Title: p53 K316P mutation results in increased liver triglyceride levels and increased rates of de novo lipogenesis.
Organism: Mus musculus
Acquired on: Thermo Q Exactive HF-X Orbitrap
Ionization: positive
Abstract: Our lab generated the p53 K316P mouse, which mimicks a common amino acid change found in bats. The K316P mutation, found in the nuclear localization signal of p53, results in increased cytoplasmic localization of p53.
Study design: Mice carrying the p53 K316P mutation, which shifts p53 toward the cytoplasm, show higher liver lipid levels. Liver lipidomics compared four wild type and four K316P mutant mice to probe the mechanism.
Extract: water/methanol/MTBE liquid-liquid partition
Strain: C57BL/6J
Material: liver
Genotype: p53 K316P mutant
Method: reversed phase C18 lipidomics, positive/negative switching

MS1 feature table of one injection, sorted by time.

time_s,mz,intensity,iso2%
932,890.8553,2.1e7,21
932,617.5875,2.0e7,-
932,869.7942,1.2e7,17
932,589.5563,1.1e7,-
932,537.5242,8.0e6,-
932,895.8100,7.4e6,-
932,847.8134,4.5e6,-
932,873.8276,3.0e6,-
932,649.6128,2.6e6,-
932,948.9345,2.2e6,-
932,974.9522,1.5e6,-
932,712.6459,9.8e5,-
932,782.7240,7.2e5,-
934,1010.9098,1.4e7,-
934,838.8237,9.4e6,-
934,843.7785,6.2e6,-
934,894.8487,6.2e6,20
934,998.9102,3.7e6,-
934,647.6338,3.3e6,-
934,992.9036,2.6e6,-
934,884.8458,1.7e6,-
934,1840.5220,1.3e6,-
934,889.8041,1.0e6,-
934,1796.4844,9.1e5,-
934,929.7558,8.4e5,-
935,846.8266,1.5e6,-
935,807.5745,1.2e6,-
935,1209.0737,9.4e5,-
936,687.6294,2.1e7,-
936,1012.9268,1.5e7,-
936,1017.8839,1.1e6,-
936,933.7884,8.4e5,-
936,535.4729,7.6e5,-
936,695.6350,7.4e5,-
936,337.2740,6.8e5,-
936,244.2911,6.7e5,-
936,945.7766,6.4e5,-
938,968.9073,2.8e6,-
938,713.6464,2.3e6,-
938,715.6607,1.7e6,-
938,951.8741,1.5e6,-
938,591.5363,1.2e6,-
938,324.3264,1.1e6,-
938,1097.0190,1.0e6,-
938,549.5615,8.2e5,-
938,1024.9255,7.6e5,-
938,1204.8587,6.6e5,-
938,1702.2590,6.1e5,-
939,981.8251,2.9e6,33
939,806.5707,2.2e6,-
939,1115.0314,6.6e5,-
940,965.8523,1.1e7,22
940,1127.0636,1.0e7,40
940,939.8367,9.7e6,21
940,991.8679,7.2e6,27
940,1044.9911,3.5e6,38
940,1030.9751,3.0e6,-
940,955.8094,2.8e6,-
940,1007.8409,2.4e6,29
940,925.8605,2.4e6,-
940,1056.9899,2.2e6,-
940,1071.0063,2.1e6,-
940,994.9190,1.8e6,-
940,669.6182,1.4e6,-
940,1110.0373,1.2e6,-
940,794.7956,1.0e6,-
940,918.8451,9.8e5,-
940,947.8407,9.0e5,-
940,1477.2386,8.0e5,-
940,977.8888,7.9e5,-
940,1028.9580,6.2e5,-
942,635.5981,2.0e7,10
942,689.6442,1.3e7,16
942,688.6328,9.6e6,-
942,1018.9745,3.5e6,-
942,1004.9584,3.0e6,-
942,365.1059,2.5e6,-
942,605.5868,1.4e6,-
942,1186.0768,1.1e6,-
942,885.7874,1.1e6,-
942,878.8566,1.1e6,-
942,551.5396,1.0e6,-
942,604.6022,6.8e5,-
943,579.5717,3.6e6,-
943,1479.2764,3.0e6,69
943,913.8203,2.9e6,31
943,607.6020,1.6e6,-
943,992.9560,1.0e6,-
943,1453.2396,9.1e5,-
943,890.8155,8.0e5,-
943,1167.0649,6.3e5,-
943,854.8085,4.7e5,-
945,1133.0435,4.8e6,33
945,1159.0588,4.2e6,35
945,760.5849,2.7e6,-
945,268.2638,2.5e6,-
945,969.9045,1.8e6,-
945,467.4101,9.6e5,-
945,833.7604,8.9e5,-
945,1064.9561,8.8e5,-
